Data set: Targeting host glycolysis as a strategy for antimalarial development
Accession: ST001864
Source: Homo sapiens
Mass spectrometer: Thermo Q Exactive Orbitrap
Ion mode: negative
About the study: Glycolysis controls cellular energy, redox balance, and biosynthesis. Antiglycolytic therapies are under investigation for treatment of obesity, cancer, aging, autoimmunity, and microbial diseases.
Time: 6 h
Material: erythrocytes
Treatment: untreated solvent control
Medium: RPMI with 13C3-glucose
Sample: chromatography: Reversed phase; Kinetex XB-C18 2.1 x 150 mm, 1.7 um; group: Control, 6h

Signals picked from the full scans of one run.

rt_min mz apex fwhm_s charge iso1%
1.21 446.909 1.2e5 7 - -
1.21 119.945 1.1e5 7 - -
1.21 576.803 1.0e5 5 - -
1.21 388.951 9.7e4 5 - -
1.21 372.976 9.7e4 7 - -
1.21 412.964 9.2e4 5 - -
1.21 484.899 8.3e4 5 - -
1.21 430.935 8.2e4 7 - -
1.21 376.678 8.1e4 5 - -
1.21 329.109 8.1e4 4 - -
1.21 647.034 7.6e4 3 - -
1.21 181.037 7.2e4 5 - -
1.21 322.069 6.4e4 8 - -
1.21 215.043 5.0e4 10 - -
1.21 62.020 4.2e4 16 - -
1.21 174.001 4.2e4 15 - -
1.22 130.086 7.8e6 3 1 6
1.22 92.926 6.6e6 5 - -
1.22 60.016 4.6e6 15 - -
1.22 94.923 4.2e6 7 - -
1.22 239.077 8.7e5 10 - -
1.22 154.061 8.4e5 15 - -
1.22 275.054 6.7e5 5 - -
1.22 96.920 6.6e5 7 - -
1.22 188.045 6.5e5 3 - -
1.22 410.221 6.3e5 4 1 17
1.22 212.090 5.2e5 3 - -
1.22 612.343 4.0e5 3 1 39
1.22 374.244 3.5e5 5 1 21
1.22 204.019 2.8e5 3 - -
1.22 316.722 2.7e5 5 - -
1.22 284.775 2.7e5 5 - -
1.22 302.746 2.6e5 5 - -
1.22 428.938 2.5e5 6 - -
1.22 277.051 2.5e5 5 - -
1.22 464.276 2.3e5 4 1 28
1.22 190.042 2.2e5 3 - -
1.22 286.772 2.2e5 5 - -
1.22 298.751 2.2e5 6 - -
1.22 242.790 2.2e5 6 - -
1.22 353.049 2.2e5 5 - -
1.22 166.859 2.1e5 6 - -
1.22 228.064 1.9e5 3 - -
1.22 434.265 1.9e5 5 - -
1.22 152.882 1.9e5 7 - -
1.22 282.777 1.7e5 5 - -
1.22 207.105 1.6e5 7 - -
1.22 240.793 1.6e5 5 - -
1.22 318.720 1.6e5 5 - -
1.22 314.725 1.5e5 5 - -
1.22 182.833 1.3e5 6 - -
1.22 258.764 1.3e5 5 - -
1.22 134.046 1.2e5 7 - -
1.22 420.250 1.2e5 5 - -
1.22 244.787 1.1e5 5 - -
1.22 268.800 1.0e5 4 - -
1.22 228.813 9.6e4 6 - -
1.22 516.847 8.7e4 7 - -
1.22 154.879 8.6e4 5 - -
1.22 462.260 8.5e4 3 - -
1.22 206.016 8.1e4 3 - -
1.22 578.801 7.8e4 5 - -
1.22 520.842 7.7e4 6 - -
1.22 410.967 7.5e4 6 - -
1.22 358.707 7.0e4 6 - -
1.22 288.769 6.9e4 6 - -
1.22 320.717 6.6e4 6 - -
1.22 390.655 6.5e4 3 - -
1.22 270.798 6.5e4 5 - -
1.22 432.640 6.4e4 3 - -
1.22 260.889 5.9e4 7 - -
1.22 448.614 5.6e4 3 - -
1.22 362.749 5.6e4 7 - -
1.22 462.883 5.5e4 5 - -
1.22 450.611 4.7e4 4 - -
1.22 168.988 4.2e4 7 - -
1.23 102.955 1.2e6 9 - -
1.23 285.083 7.9e4 6 - -
1.24 89.023 2.0e7 5 - -
1.24 212.020 7.5e4 9 - -
1.24 264.837 6.1e4 5 - -
1.24 180.930 5.6e4 8 - -
1.24 200.933 5.0e4 7 - -
1.25 141.015 1.2e7 16 1 5
1.25 156.990 4.4e6 16 1 4
1.25 221.121 1.5e6 8 1 10
1.25 131.081 5.0e5 17 - -
1.25 170.901 2.5e5 11 - -
1.25 299.098 1.8e5 7 - -
1.25 164.956 8.1e4 11 - -
1.25 164.961 8.0e4 8 - -
1.25 228.860 5.3e4 9 - -
1.25 290.861 5.1e4 12 - -
1.25 240.076 4.7e4 5 - -
1.25 143.977 4.1e4 6 - -
1.25 241.074 3.6e4 6 - -
1.27 96.968 3.8e6 13 - -
1.27 61.016 1.1e6 15 - -
1.27 115.919 1.1e6 7 - -
1.27 154.927 3.9e5 11 - -
1.27 130.943 2.9e5 6 - -
1.27 134.893 2.9e5 3 - -
1.27 130.888 2.1e5 5 - -
1.27 128.891 1.9e5 6 - -
1.27 164.070 1.7e5 9 - -
1.27 158.938 1.7e5 4 - -
1.27 163.839 1.2e5 7 - -
1.27 132.922 1.1e5 4 - -
1.27 136.890 8.0e4 7 - -
1.27 132.885 7.3e4 5 - -
1.27 100.932 6.6e4 7 - -
1.27 113.925 5.2e4 7 - -
1.27 433.045 5.0e4 9 - -
1.27 488.941 4.5e4 7 - -
1.28 176.980 5.7e5 10 1 15
1.28 152.935 3.4e5 9 1 14
1.28 357.050 1.6e5 15 - -
1.28 162.964 1.6e5 9 - -
1.28 373.024 1.2e5 13 - -
1.28 116.919 1.2e5 7 - -
1.28 269.013 1.0e5 13 - -
1.28 258.984 9.7e4 11 - -
1.28 172.993 9.1e4 8 - -
1.28 430.982 9.1e4 11 - -
1.28 189.040 9.1e4 11 - -
1.28 188.009 9.1e4 15 - -
1.28 172.898 9.0e4 11 - -
1.28 250.842 6.3e4 9 - -
1.28 171.014 5.2e4 8 - -
1.28 138.919 4.5e4 7 - -
1.28 231.035 4.3e4 9 - -
1.29 145.097 1.3e5 17 - -
1.29 476.988 3.4e4 7 - -
1.30 113.023 2.0e5 9 - -
1.30 141.010 8.1e4 11 - -
1.30 141.023 2.9e4 9 - -
1.31 213.085 6.9e4 16 - -
1.31 89.026 6.8e4 7 - -
1.31 252.839 4.2e4 4 - -
1.31 463.009 4.2e4 7 - -
1.31 120.055 3.5e4 6 - -
1.32 202.029 4.3e4 8 - -
1.33 74.960 3.4e4 9 - -
1.33 134.969 3.1e4 14 - -
1.34 212.064 2.8e4 7 - -
1.34 235.075 2.6e4 3 - -
1.35 60.018 7.2e4 11 - -
1.35 274.958 3.7e4 6 - -
1.35 387.026 2.8e4 5 - -
1.37 274.887 5.8e4 14 - -
1.38 275.047 5.5e4 8 - -
1.38 192.958 5.1e4 16 - -
1.38 133.040 3.6e4 5 - -
1.38 169.011 3.4e4 3 - -
1.38 280.043 3.0e4 8 - -
1.38 473.307 2.8e4 7 - -
1.39 259.073 9.0e4 9 - -
1.39 365.031 6.0e4 10 - -
1.39 434.947 5.4e4 4 - -
1.39 278.986 4.0e4 3 - -
1.39 115.030 2.7e4 4 - -
1.39 339.066 2.5e4 4 - -
1.39 156.983 2.4e4 5 - -
1.40 60.016 2.6e6 3 - -
1.40 178.972 3.9e5 15 - -
1.40 283.028 3.1e5 12 1 16
1.40 160.988 1.9e5 4 - -
1.40 299.002 1.5e5 12 1 20
1.40 176.962 1.0e5 5 - -
1.40 314.905 9.3e4 4 - -
1.40 298.931 9.2e4 5 - -
1.40 136.943 8.6e4 7 - -
1.40 381.006 8.1e4 11 - -
1.40 181.008 6.2e4 5 - -
1.40 146.972 6.0e4 4 - -
1.40 196.982 5.6e4 4 - -
1.40 294.960 4.6e4 3 - -
1.40 132.011 4.1e4 9 - -
1.40 152.917 4.1e4 6 - -
1.40 276.949 3.9e4 3 - -
1.40 200.954 3.9e4 4 - -
1.40 376.963 3.8e4 3 - -
1.40 84.989 3.3e4 7 - -
1.40 478.982 3.2e4 7 - -
1.40 166.050 2.6e4 6 - -
1.40 118.978 2.5e4 13 - -
1.40 366.990 2.3e4 4 - -
1.40 142.995 2.3e4 3 - -
1.40 117.073 2.1e4 3 - -
1.40 201.014 1.9e4 3 - -
1.41 63.961 1.3e6 12 - -
1.41 148.042 2.8e5 4 - -
1.41 114.979 9.3e4 11 - -
1.41 180.960 6.5e4 3 - -
1.41 198.944 5.5e4 10 - -
1.41 230.046 5.0e4 3 - -
1.41 396.980 4.7e4 6 - -
1.41 158.969 4.5e4 4 - -
1.41 260.975 4.2e4 5 - -
1.41 162.946 3.8e4 4 - -
